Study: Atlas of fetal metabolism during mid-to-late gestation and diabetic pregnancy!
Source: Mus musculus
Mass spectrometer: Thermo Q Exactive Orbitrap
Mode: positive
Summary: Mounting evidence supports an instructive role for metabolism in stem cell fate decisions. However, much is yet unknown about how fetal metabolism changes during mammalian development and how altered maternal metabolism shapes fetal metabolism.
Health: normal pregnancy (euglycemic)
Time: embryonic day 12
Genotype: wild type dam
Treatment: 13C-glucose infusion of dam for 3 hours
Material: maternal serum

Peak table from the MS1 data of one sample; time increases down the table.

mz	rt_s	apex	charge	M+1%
117.1021	317	1.9e4	-	-
261.0835	321	2.2e5	-	-
159.0759	321	2.1e5	-	-
371.1561	321	2.1e5	1	13
201.0811	321	1.1e5	-	-
212.1261	321	1.1e5	-	-
261.1434	321	1.1e5	-	-
201.1257	321	1.1e5	-	-
232.0936	321	1.0e5	-	-
613.1705	321	8.0e4	-	-
295.1277	321	7.3e4	-	-
213.1225	321	6.5e4	-	-
382.0913	321	5.2e4	-	-
443.0518	321	4.7e4	-	-
212.1113	321	4.5e4	-	-
313.1743	321	4.3e4	-	-
642.1500	321	4.2e4	-	-
447.0369	321	3.6e4	-	-
450.0941	321	3.5e4	-	-
512.1639	321	3.3e4	-	-
199.0628	321	2.7e4	-	-
266.1224	321	2.6e4	-	-
691.1477	321	1.9e4	-	-
186.1483	321	1.9e4	-	-
293.0967	321	1.9e4	-	-
304.2467	321	1.7e4	-	-
242.1572	321	1.5e4	-	-
348.1402	324	3.3e5	1	13
239.0071	324	2.2e5	-	-
645.1035	324	2.1e5	1	20
147.1123	324	2.1e5	-	-
279.0284	324	2.1e5	-	-
188.1274	324	2.0e5	1	11
315.1570	324	1.9e5	-	-
623.1217	324	1.6e5	1	17
431.0629	324	1.5e5	-	-
409.0813	324	1.4e5	-	-
222.0963	324	1.3e5	-	-
212.0113	324	1.1e5	-	-
631.1073	324	1.1e5	-	-
501.0543	324	1.0e5	-	-
119.0701	324	9.4e4	-	-
439.0511	324	8.8e4	-	-
400.2424	324	7.5e4	1	24
412.1383	324	7.1e4	-	-
322.0510	324	6.5e4	-	-
527.0507	324	6.3e4	-	-
359.1196	324	6.2e4	-	-
509.0403	324	6.1e4	-	-
101.0598	324	4.9e4	-	-
469.0480	324	4.9e4	-	-
165.0305	324	4.9e4	-	-
634.1644	324	4.8e4	-	-
430.0666	324	4.7e4	-	-
408.0861	324	4.7e4	-	-
487.0587	324	4.6e4	-	-
246.1091	324	4.5e4	-	-
244.0744	324	4.4e4	-	-
287.0143	324	4.1e4	-	-
383.2160	324	4.0e4	-	-
237.1953	324	2.8e4	-	-
483.0442	324	2.8e4	-	-
630.1102	324	2.8e4	-	-
171.1373	324	2.7e4	-	-
186.0756	324	2.4e4	-	-
654.3288	324	2.3e4	-	-
504.3216	324	2.3e4	-	-
207.1231	324	2.2e4	-	-
155.1061	324	2.2e4	-	-
142.0858	324	2.1e4	-	-
807.5690	324	2.0e4	-	-
316.9842	324	1.9e4	-	-
614.1786	327	8.8e4	1	41
212.1048	327	8.0e4	-	-
455.1786	327	7.8e4	-	-
301.0101	327	7.6e4	-	-
263.1226	327	6.3e4	-	-
653.0894	327	5.3e4	-	-
656.1454	327	5.1e4	-	-
423.1811	327	5.1e4	-	-
194.0477	327	4.1e4	-	-
661.0769	327	3.9e4	-	-
359.1832	327	3.4e4	-	-
318.0701	327	3.4e4	-	-
461.0330	327	3.3e4	-	-
90.6904	327	3.0e4	-	-
260.0688	327	2.9e4	-	-
170.0829	327	2.9e4	-	-
605.0278	327	2.8e4	-	-
246.1328	327	2.5e4	-	-
836.2045	327	2.3e4	-	-
174.0755	327	2.3e4	-	-
786.5968	327	2.1e4	-	-
160.9660	327	2.0e4	-	-
196.0797	327	1.8e4	-	-
199.1688	327	1.8e4	-	-
342.9806	327	1.7e4	-	-
838.2003	330	2.7e5	1	47
526.1600	330	9.7e4	-	-
137.0804	330	7.9e4	-	-
529.2168	330	7.3e4	-	-
518.1742	330	6.7e4	-	-
146.0265	330	6.5e4	-	-
185.1642	330	5.5e4	-	-
814.2235	330	5.2e4	-	-
667.0848	330	3.6e4	-	-
315.0786	330	3.4e4	-	-
421.1070	330	3.2e4	-	-
854.1737	330	2.9e4	-	-
466.1176	330	2.7e4	-	-
587.0173	330	2.7e4	-	-
604.1369	330	2.7e4	-	-
373.1357	330	1.7e4	-	-
124.0867	333	2.4e5	-	-
282.1185	333	2.4e5	1	14
175.0707	333	2.3e5	1	15
396.1068	333	2.0e5	1	9
445.0591	333	1.3e5	-	-
212.1296	333	1.2e5	-	-
422.1031	333	1.2e5	-	-
212.1746	333	1.2e5	-	-
182.1017	333	9.5e4	-	-
171.0893	333	8.2e4	-	-
259.0525	333	8.1e4	-	-
327.0065	333	7.9e4	-	-
292.1490	333	6.7e4	-	-
487.1762	333	4.3e4	-	-
158.0442	333	3.9e4	-	-
512.0975	333	3.6e4	-	-
217.1539	333	3.3e4	-	-
497.2005	333	3.1e4	-	-
144.0651	333	3.1e4	-	-
318.1934	333	3.1e4	-	-
212.1366	333	3.1e4	-	-
104.0721	333	3.0e4	-	-
104.0987	333	2.8e4	-	-
104.0825	333	2.6e4	-	-
212.0512	333	2.6e4	-	-
212.0777	333	2.5e4	-	-
166.0970	333	2.2e4	-	-
188.1023	333	2.1e4	-	-
238.1275	333	2.0e4	-	-
166.1432	333	1.9e4	-	-
179.0478	333	1.8e4	-	-
178.0348	333	1.7e4	-	-
111.0206	333	1.6e4	-	-
118.0518	336	3.0e5	-	-
118.0727	336	2.6e5	-	-
118.0817	336	1.8e5	-	-
356.2163	336	1.3e5	1	23
212.0620	336	1.2e5	-	-
245.0151	336	8.8e4	-	-
127.0499	336	6.7e4	-	-
170.0324	336	5.9e4	-	-
170.0685	336	5.4e4	-	-
500.0803	336	5.3e4	-	-
245.0758	336	5.0e4	-	-
212.0742	336	4.4e4	-	-
244.1104	336	3.8e4	-	-
282.1534	336	3.8e4	-	-
339.1749	336	3.7e4	-	-
212.1164	336	3.4e4	-	-
130.1587	336	3.3e4	-	-
831.3181	336	3.2e4	-	-
538.0936	336	3.1e4	-	-
399.3565	336	3.1e4	-	-
616.0727	336	2.8e4	-	-
130.0464	336	2.6e4	-	-
467.0414	336	2.4e4	-	-
704.1788	336	2.4e4	-	-
500.2948	336	1.8e4	-	-
118.1208	339	1.6e5	-	-
341.1725	339	1.2e5	-	-
657.2001	339	6.0e4	1	43
162.0215	339	5.8e4	-	-
923.4608	339	5.4e4	3	87
164.0733	339	5.4e4	-	-
272.0881	339	5.4e4	-	-
187.1071	339	4.5e4	-	-
731.2581	339	4.4e4	-	-
404.9836	339	4.2e4	-	-
84.0811	339	3.6e4	-	-
266.0736	339	3.0e4	-	-
116.1432	339	2.5e4	-	-
81.4720	339	2.5e4	-	-
352.1698	339	2.2e4	-	-
831.5186	339	2.0e4	-	-
194.1016	342	1.3e5	-	-
267.0575	342	1.1e5	-	-
118.0825	342	1.1e5	-	-
155.0098	342	7.8e4	-	-
240.1080	342	6.9e4	-	-
172.0362	342	4.8e4	-	-
170.0345	342	4.0e4	-	-
745.2519	342	3.1e4	-	-
180.0318	342	2.8e4	-	-
100.0394	342	2.6e4	-	-
216.1222	342	2.5e4	-	-
192.1223	342	2.3e4	-	-
170.0662	342	2.2e4	-	-
